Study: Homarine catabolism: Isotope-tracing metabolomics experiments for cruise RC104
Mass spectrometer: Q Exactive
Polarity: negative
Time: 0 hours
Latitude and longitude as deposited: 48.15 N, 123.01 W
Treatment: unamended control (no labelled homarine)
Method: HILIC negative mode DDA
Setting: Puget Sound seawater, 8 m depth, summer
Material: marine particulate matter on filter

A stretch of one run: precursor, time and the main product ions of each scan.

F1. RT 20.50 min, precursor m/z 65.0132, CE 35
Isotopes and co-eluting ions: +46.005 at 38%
MZ	Intensity
64.0055	2
65.0133	100

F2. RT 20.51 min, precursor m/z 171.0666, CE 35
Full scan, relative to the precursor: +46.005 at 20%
MZ	Intensity
65.0133	5
74.9925	50
90.9701	11
91.0288	5
119.0239	5
132.0556	8
132.9832	100
146.0348	8
154.9473	5
154.9588	26

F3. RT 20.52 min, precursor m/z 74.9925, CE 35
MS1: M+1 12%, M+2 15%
MZ	Intensity
59.9660	1
74.9926	100

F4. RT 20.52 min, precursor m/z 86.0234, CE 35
MZ	Intensity
69.4406	4
72.4608	4
72.4670	4
72.5081	3
72.5413	3
72.5751	5
73.4476	3
78.0523	4
86.0235	100

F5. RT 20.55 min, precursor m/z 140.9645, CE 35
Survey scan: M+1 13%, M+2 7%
MZ	Intensity
63.9612	5
74.9926	100

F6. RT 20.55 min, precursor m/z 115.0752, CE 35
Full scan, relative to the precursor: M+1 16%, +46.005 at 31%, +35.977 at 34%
MZ	Intensity
65.0132	7
71.0126	7
71.0490	12
73.0394	36
74.9926	54
88.0182	5
89.0131	12
97.9301	4
115.0753	100

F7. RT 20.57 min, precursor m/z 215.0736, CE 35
MZ	Intensity
65.9570	9
66.9648	21
93.0526	5
132.9831	4
144.0081	5
147.0999	7
148.9609	26
149.1156	13
174.9402	7
215.0736	100

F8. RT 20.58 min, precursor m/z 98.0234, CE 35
MZ	Intensity
66.0084	2
70.0286	3
78.9540	2
80.0240	2
82.8699	2
98.0235	100

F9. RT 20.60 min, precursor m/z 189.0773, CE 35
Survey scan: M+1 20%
MZ	Intensity
65.0133	6
74.9925	19
106.0399	10
132.9832	13
147.0667	9
148.0508	8
148.9609	100
162.0664	7
174.9404	10
189.0777	8

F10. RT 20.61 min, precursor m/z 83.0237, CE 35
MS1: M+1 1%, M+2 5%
MZ	Intensity
65.0133	2
68.0004	1
83.0238	100

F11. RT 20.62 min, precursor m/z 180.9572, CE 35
MZ	Intensity
74.9926	100
140.9645	43
158.9752	15
180.9576	4

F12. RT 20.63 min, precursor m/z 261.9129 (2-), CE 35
MZ	Intensity
60.9920	18
74.9925	38
231.9498	17
235.9332	55
244.9392	28
257.9287	100
258.4290	40
261.9131	66
270.9192	55
428.8845	16

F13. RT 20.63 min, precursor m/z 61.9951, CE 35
MZ	Intensity
60.9919	1
61.9872	100
61.9952	47

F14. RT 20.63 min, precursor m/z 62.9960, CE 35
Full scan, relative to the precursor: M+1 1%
MZ	Intensity
62.9961	100

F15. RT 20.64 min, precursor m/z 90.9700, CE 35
MZ	Intensity
50.0024	15
59.9661	2
64.0056	1
64.0181	4
65.0134	2
66.9595	1
74.9895	14
90.9701	100

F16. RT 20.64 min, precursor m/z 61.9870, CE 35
MZ	Intensity
60.9919	1
61.9872	100
61.9952	48

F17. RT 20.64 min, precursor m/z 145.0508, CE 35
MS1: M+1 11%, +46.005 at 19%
MZ	Intensity
64.0180	6
65.0132	8
77.0132	13
118.0399	100
145.0510	47

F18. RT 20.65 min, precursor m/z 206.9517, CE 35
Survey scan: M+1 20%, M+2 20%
MZ	Intensity
74.9926	2
132.9833	7
148.9608	1
206.9518	100

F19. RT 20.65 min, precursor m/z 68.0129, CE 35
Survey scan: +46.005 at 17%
MZ	Intensity
50.0024	36
65.9973	3
68.0130	100

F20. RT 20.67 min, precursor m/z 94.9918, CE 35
MZ	Intensity
76.9688	100
94.9917	81

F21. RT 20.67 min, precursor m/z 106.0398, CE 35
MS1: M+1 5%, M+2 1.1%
MZ	Intensity
64.0180	12
65.0133	15
79.0289	1
106.0398	100

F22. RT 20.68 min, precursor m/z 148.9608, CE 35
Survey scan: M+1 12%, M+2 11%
MZ	Intensity
74.9925	59
106.0398	5
148.9609	100

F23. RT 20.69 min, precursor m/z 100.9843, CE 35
MZ	Intensity
56.9945	60
58.0286	100
74.9926	87
75.0600	16
78.0807	20
79.0679	15

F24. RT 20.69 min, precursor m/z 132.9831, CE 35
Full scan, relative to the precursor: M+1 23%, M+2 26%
MZ	Intensity
65.0133	4
67.0289	1
74.9925	9
82.0398	2
91.0289	4
92.0322	2
93.0000	3
105.0443	1
106.0398	4
132.9832	100

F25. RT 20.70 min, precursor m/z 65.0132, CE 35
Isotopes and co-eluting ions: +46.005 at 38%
MZ	Intensity
64.0054	2
65.0133	100

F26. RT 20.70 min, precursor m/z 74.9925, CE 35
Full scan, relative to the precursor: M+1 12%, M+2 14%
MZ	Intensity
59.9661	1
74.9926	100

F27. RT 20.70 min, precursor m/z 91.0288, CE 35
MZ	Intensity
50.0024	26
59.9661	2
64.0056	1
64.0180	6
65.0133	2
74.9896	17
91.0290	100

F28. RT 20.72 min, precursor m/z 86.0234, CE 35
MZ	Intensity
50.2949	4
60.7368	4
63.3302	3
66.9017	4
68.5514	4
68.8411	3
71.9589	4
72.8488	3
72.8693	4
86.0235	100

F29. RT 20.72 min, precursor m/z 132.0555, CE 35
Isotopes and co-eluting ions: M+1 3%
MZ	Intensity
64.0180	6
65.0133	14
67.0289	65
74.9926	9
81.0446	25
91.0289	100
105.0446	30
132.0557	100

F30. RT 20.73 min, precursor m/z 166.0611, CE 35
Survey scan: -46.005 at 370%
MZ	Intensity
65.0133	9
79.9561	100
80.9641	8
81.0446	12
82.0398	17
97.0395	19
109.0396	10
123.0555	8
124.0505	36
139.0505	8

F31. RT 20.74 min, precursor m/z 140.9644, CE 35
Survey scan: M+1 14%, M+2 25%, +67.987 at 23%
MZ	Intensity
63.9612	5
74.9926	100

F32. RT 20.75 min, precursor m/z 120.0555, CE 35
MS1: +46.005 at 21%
MZ	Intensity
61.9871	1
65.0133	5
65.9973	2
79.0290	4
90.0087	1
93.0082	2
94.9918	8
105.0319	2
117.8757	1
120.0556	100

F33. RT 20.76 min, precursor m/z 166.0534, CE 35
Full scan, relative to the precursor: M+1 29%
MZ	Intensity
65.0134	5
79.9561	56
81.0446	6
82.0286	4
82.0399	5
97.0395	11
123.0555	4
124.0505	21
139.0504	4
166.0536	100

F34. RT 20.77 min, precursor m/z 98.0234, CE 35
MZ	Intensity
66.0085	5
68.0240	2
70.0285	4
79.0660	2
98.0235	100

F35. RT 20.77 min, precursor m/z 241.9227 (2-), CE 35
MZ	Intensity
74.9926	100
76.9901	18
215.9431	39
216.4440	25
218.2205	39
228.9329	85
229.4333	32
241.9226	84
250.9388	22
254.9126	17

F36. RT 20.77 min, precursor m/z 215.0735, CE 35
MZ	Intensity
65.9570	11
66.9648	23
143.9998	5
144.0081	6
147.0998	8
148.9609	25
149.1155	12
174.9403	6
192.9509	4
215.0736	100

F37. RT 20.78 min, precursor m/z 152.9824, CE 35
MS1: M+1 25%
MZ	Intensity
65.9973	2
74.9926	6
78.9578	3
82.0285	3
94.9918	2
111.0189	2
111.0552	3
134.9595	3
134.9722	2
152.9827	100

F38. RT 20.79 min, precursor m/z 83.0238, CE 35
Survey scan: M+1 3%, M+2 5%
MZ	Intensity
65.0133	2
65.9973	1
83.0239	100

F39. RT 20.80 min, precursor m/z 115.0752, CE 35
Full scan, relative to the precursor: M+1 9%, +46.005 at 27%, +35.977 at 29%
MZ	Intensity
64.0180	5
71.0128	6
71.0490	21
73.0395	26
74.9926	54
76.9070	4
78.9487	4
88.0180	6
115.0753	100

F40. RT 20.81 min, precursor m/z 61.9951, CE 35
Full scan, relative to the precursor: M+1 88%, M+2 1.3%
MZ	Intensity
60.9919	1
61.9871	100
61.9952	46

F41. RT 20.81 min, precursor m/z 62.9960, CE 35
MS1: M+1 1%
MZ	Intensity
60.9918	1
62.9961	100

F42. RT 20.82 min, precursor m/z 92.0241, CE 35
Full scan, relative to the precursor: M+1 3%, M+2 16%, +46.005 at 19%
MZ	Intensity
50.0024	6
65.0133	100
92.0241	56

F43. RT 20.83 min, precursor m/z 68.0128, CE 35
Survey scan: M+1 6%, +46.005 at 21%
MZ	Intensity
50.0024	36
65.9973	3
68.0129	100

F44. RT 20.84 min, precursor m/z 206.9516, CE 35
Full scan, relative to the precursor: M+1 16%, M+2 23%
MZ	Intensity
74.9925	2
132.9833	6
206.9519	100

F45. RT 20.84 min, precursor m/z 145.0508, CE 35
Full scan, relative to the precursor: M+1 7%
MZ	Intensity
65.0134	5
77.0132	9
118.0399	100
145.0509	44

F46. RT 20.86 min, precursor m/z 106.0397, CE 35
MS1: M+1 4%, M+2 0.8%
MZ	Intensity
64.0180	10
65.0133	16
106.0398	100

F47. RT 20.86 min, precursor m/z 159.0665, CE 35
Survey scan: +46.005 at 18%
MZ	Intensity
65.0133	47
74.9925	63
78.9176	89
89.0132	12
93.0526	15
106.0398	100
118.0398	35
119.0478	15
132.0556	57
159.0666	83

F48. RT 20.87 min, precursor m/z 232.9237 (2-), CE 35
MZ	Intensity
74.9925	57
192.9715	100
206.9520	17
219.9337	23
222.1178	14
232.9241	44
250.9637	97
258.9442	49
276.9435	27
338.8965	26

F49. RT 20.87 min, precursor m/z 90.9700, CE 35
MZ	Intensity
50.0024	13
55.9422	1
64.0180	3
65.0132	1
74.9895	13
90.9701	100

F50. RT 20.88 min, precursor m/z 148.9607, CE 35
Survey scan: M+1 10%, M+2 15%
MZ	Intensity
74.9926	62
106.0398	7
148.9609	100

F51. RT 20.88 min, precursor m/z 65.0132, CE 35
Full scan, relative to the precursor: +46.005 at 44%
MZ	Intensity
64.0054	2
65.0132	100

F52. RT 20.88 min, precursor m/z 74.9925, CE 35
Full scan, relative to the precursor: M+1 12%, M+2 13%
MZ	Intensity
74.9925	100

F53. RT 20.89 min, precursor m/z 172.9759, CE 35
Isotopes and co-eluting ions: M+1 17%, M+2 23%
MZ	Intensity
65.0133	7
74.9925	46
90.9701	9
119.0239	5
132.0556	11
132.9832	100
146.0349	10
154.9473	5
154.9588	27
172.9760	91

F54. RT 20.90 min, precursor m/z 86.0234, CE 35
MZ	Intensity
54.9386	4
59.0126	6
69.1022	4
86.0235	100

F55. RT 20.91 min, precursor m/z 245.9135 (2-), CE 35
MZ	Intensity
74.9925	66
219.9337	31
219.9448	12
232.9237	100
233.4240	20
241.9398	32
242.4396	14
254.4308	15
254.9294	33
338.8953	16

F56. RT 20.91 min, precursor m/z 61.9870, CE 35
MZ	Intensity
60.9919	1
61.9871	100
61.9952	47

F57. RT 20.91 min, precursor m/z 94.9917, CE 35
MZ	Intensity
76.9688	100
94.9917	85

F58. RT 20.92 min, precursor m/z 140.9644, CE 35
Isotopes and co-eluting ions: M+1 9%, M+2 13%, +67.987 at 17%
MZ	Intensity
74.9925	100

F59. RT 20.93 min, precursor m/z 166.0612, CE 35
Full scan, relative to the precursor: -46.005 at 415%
MZ	Intensity
65.0132	9
79.9561	100
81.0445	17
82.0397	18
97.0395	15
109.0394	7
123.0553	9
124.0504	35
125.0347	9
139.0504	9

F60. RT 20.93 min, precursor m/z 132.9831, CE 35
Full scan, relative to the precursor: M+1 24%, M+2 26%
MZ	Intensity
65.0133	5
67.0288	1
74.9925	8
82.0397	1
91.0289	5
92.0322	1
93.0000	3
105.0446	1
106.0398	4
132.9832	100

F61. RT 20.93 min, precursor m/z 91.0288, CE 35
MZ	Intensity
50.0024	20
59.9661	3
64.0181	4
65.0133	2
74.9895	22
75.9612	2
75.9751	1
91.0289	100

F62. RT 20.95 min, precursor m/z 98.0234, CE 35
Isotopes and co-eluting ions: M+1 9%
MZ	Intensity
66.0085	4
70.0285	4
79.0200	2
80.0129	3
98.0235	100

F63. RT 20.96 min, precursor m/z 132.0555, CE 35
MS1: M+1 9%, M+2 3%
MZ	Intensity
64.0180	6
65.0132	14
67.0289	60
74.9926	8
81.0446	20
91.0289	100
105.0446	33
132.0556	85

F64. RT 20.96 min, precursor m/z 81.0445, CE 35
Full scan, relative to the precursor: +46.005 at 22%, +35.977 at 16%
MZ	Intensity
57.9435	1
64.0181	5
65.0133	15
78.9578	1
81.0446	100

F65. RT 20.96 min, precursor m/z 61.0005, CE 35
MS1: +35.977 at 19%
MZ	Intensity
60.9919	100

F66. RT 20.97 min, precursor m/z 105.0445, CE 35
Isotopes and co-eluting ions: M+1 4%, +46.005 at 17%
MZ	Intensity
64.0180	27
65.0132	5
78.0336	2
105.0446	100

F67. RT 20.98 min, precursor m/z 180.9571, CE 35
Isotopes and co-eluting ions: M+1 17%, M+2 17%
MZ	Intensity
74.9925	100
140.9645	45
158.9752	17
180.9568	4

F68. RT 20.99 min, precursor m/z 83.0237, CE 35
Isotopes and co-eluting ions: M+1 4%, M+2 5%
MZ	Intensity
56.0004	1
65.0133	2
65.9973	1
83.0238	100

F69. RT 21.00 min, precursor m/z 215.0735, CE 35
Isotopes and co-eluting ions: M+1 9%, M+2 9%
MZ	Intensity
65.9570	12
66.9648	20
93.0527	4
143.9997	5
147.0999	8
148.9609	25
149.1155	12
174.9403	6
192.9512	5
215.0736	100

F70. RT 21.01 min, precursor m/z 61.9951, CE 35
MZ	Intensity
60.9919	1
61.9871	100
61.9952	50

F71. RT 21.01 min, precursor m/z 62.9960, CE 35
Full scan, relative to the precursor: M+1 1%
MZ	Intensity
60.9919	1
62.9961	100

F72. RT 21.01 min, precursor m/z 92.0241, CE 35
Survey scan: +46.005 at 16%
MZ	Intensity
50.0024	8
65.0133	100
92.0241	65

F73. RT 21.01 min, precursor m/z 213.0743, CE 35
MZ	Intensity
63.9612	10
64.9690	22
92.0493	3
93.0527	4
136.0427	3
141.0005	3
142.0041	5
147.0998	8
149.1155	12
213.0779	100

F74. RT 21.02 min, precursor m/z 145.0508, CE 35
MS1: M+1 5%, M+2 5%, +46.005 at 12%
MZ	Intensity
64.0181	6
65.0134	7
77.0133	13
118.0399	100
145.0510	46

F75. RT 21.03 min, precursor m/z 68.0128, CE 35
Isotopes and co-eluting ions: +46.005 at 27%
MZ	Intensity
50.0024	32
65.9974	3
68.0130	100

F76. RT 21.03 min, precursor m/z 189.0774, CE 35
MZ	Intensity
74.9926	22
76.9902	15
90.9702	46
108.0556	17
132.9833	38
134.9810	22
150.9585	66
164.0460	14
164.9386	100
172.9637	14

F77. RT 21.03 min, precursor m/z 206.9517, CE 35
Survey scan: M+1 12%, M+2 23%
MZ	Intensity
74.9925	2
132.9832	7
188.9406	1
206.9518	100

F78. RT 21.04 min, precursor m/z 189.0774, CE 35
MZ	Intensity
65.0133	5
74.9925	17
106.0398	7
132.9831	12
147.0666	9
148.9608	100
149.9613	7
162.0663	6
174.9402	9
189.0777	9

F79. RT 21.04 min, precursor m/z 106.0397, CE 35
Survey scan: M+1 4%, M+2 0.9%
MZ	Intensity
64.0180	12
65.0133	17
79.0289	1
106.0399	100

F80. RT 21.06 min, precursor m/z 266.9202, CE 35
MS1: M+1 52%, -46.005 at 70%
MZ	Intensity
74.9925	100
75.9933	25
76.9903	22
174.9732	26
192.9716	28
227.9510	25
240.9284	24
240.9461	65
253.9190	39
253.9320	31

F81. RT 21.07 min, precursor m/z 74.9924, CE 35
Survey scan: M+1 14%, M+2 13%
MZ	Intensity
59.9661	1
74.9925	100

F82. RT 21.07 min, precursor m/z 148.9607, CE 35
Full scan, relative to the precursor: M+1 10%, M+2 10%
MZ	Intensity
74.9925	58
106.0397	5
148.9609	100

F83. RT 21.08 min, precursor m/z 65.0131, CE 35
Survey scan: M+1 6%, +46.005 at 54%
MZ	Intensity
64.0055	2
65.0133	100

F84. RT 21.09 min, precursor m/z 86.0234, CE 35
MZ	Intensity
68.0129	6
71.9479	3
86.0235	100

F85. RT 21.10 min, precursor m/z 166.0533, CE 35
MZ	Intensity
67.0288	4
79.9561	47
80.9639	5
81.0446	6
82.0398	7
97.0394	8
109.0396	5
124.0506	12
139.0502	4
166.0536	100

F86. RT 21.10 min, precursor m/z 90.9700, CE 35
MZ	Intensity
50.0024	13
59.9661	1
64.0180	2
74.9895	16
79.0182	1
90.9701	100

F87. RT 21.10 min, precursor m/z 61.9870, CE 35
MZ	Intensity
60.9919	1
61.9871	100
61.9952	51

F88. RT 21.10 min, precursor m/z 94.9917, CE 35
MZ	Intensity
76.9688	100
94.9918	83

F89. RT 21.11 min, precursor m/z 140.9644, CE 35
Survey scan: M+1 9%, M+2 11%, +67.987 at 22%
MZ	Intensity
63.9613	5
74.9925	100

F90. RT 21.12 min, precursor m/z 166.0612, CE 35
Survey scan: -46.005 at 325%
MZ	Intensity
65.0132	7
79.9561	100
80.9640	11
81.0447	12
82.0398	16
97.0395	22
109.0396	10
123.0552	7
124.0505	31
139.0505	9

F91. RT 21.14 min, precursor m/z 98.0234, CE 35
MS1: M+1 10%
MZ	Intensity
66.0085	4
70.0285	4
70.0355	2
80.0240	3
98.0236	100

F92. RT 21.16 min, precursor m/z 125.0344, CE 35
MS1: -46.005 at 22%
MZ	Intensity
58.0286	35
65.9973	53
67.0271	21
67.0289	78
68.0128	29
72.8931	24
82.0284	21
88.0162	22
99.9757	20
125.0345	100

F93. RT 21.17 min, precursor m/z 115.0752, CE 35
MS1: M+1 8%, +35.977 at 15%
MZ	Intensity
58.0286	7
59.0127	6
71.0126	5
71.0490	17
73.0394	26
74.9925	54
79.0497	4
89.0132	18
97.9296	5
115.0752	100

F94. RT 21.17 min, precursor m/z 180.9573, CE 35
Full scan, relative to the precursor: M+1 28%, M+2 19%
MZ	Intensity
74.9925	100
140.9645	47
158.9751	16

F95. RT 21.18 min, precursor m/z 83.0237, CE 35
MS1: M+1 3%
MZ	Intensity
56.0003	1
65.0133	2
65.9973	1
68.0003	1
83.0238	100

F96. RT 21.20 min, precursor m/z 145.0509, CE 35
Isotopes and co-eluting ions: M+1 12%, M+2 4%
MZ	Intensity
65.0133	7
77.0133	9
118.0399	100
145.0510	43

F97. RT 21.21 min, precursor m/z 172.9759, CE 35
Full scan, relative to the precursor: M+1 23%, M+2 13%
MZ	Intensity
65.0133	6
74.9925	54
90.9701	11
119.0239	6
132.0556	10
132.9832	100
146.0350	11
154.9473	6
154.9588	28
172.9760	87

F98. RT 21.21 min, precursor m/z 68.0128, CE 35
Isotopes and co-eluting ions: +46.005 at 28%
MZ	Intensity
50.0024	38
65.9973	3
68.0129	100

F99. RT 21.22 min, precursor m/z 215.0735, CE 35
MZ	Intensity
65.9570	12
66.9648	19
93.0526	5
143.9996	4
147.0998	8
148.9609	22
149.1155	12
174.9402	6
192.9510	4
215.0736	100

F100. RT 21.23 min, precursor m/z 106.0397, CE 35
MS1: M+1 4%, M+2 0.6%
MZ	Intensity
64.0180	11
65.0133	17
72.9653	1
79.0289	1
106.0398	100

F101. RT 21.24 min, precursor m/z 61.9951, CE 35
MZ	Intensity
60.9919	1
61.9872	100
61.9952	47

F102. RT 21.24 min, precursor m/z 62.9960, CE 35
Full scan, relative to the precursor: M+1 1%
MZ	Intensity
62.9961	100

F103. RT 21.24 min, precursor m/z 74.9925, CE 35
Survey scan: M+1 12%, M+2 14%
MZ	Intensity
59.9661	1
74.9926	100

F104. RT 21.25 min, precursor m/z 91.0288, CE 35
MZ	Intensity
50.0024	22
54.0179	1
59.9661	3
64.0055	1
64.0180	4
65.0133	2
74.9895	20
75.9608	1
91.0289	100

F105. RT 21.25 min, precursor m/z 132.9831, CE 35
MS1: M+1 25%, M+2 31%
MZ	Intensity
65.0132	5
67.0289	1
74.9925	7
82.0398	2
91.0290	4
92.0241	1
93.0000	3
105.0445	1
106.0398	4
132.9832	100

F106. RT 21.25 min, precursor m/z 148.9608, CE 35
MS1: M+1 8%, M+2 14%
MZ	Intensity
74.9926	53
106.0399	6
148.9609	100

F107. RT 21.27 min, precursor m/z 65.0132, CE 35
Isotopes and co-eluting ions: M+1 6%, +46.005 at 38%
MZ	Intensity
64.0054	2
65.0133	100

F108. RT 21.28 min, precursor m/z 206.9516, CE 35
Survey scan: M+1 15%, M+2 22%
MZ	Intensity
74.9926	2
132.9833	6
188.9411	1
206.9518	100

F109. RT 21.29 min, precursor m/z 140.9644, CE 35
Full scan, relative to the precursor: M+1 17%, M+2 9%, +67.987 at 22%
MZ	Intensity
63.9612	5
74.9926	100

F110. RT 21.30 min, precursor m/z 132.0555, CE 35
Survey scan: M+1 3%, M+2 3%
MZ	Intensity
64.0180	6
65.0133	18
67.0289	67
74.9925	7
81.0445	22
91.0289	100
105.0445	29
132.0556	98

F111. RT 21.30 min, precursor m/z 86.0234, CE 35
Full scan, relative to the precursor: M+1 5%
MZ	Intensity
51.9755	3
58.0284	4
62.9020	3
68.0129	4
79.0946	3
86.0235	100

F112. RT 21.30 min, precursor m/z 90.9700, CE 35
MZ	Intensity
50.0024	12
64.0055	1
64.0181	3
65.0133	2
74.9895	15
75.9607	1
90.9701	100

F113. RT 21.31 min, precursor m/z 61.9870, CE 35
MZ	Intensity
60.9919	1
61.9871	100
61.9952	49

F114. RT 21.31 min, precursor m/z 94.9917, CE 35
MZ	Intensity
76.9688	100
94.9917	90

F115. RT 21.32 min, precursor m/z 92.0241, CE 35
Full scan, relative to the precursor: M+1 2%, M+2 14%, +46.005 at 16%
MZ	Intensity
50.0024	6
65.0133	100
92.0242	55

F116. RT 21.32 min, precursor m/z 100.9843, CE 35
MZ	Intensity
56.0820	12
56.9946	47
57.0335	17
58.0286	92
60.9920	29
74.9926	100
91.0066	13

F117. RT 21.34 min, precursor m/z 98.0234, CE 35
MZ	Intensity
54.0676	1
66.0085	4
70.0286	3
80.0241	2
86.9334	2
86.9493	2
98.0235	100

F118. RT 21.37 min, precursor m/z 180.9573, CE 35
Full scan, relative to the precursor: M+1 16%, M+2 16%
MZ	Intensity
74.9926	100
140.9646	46
158.9753	15
180.9568	5
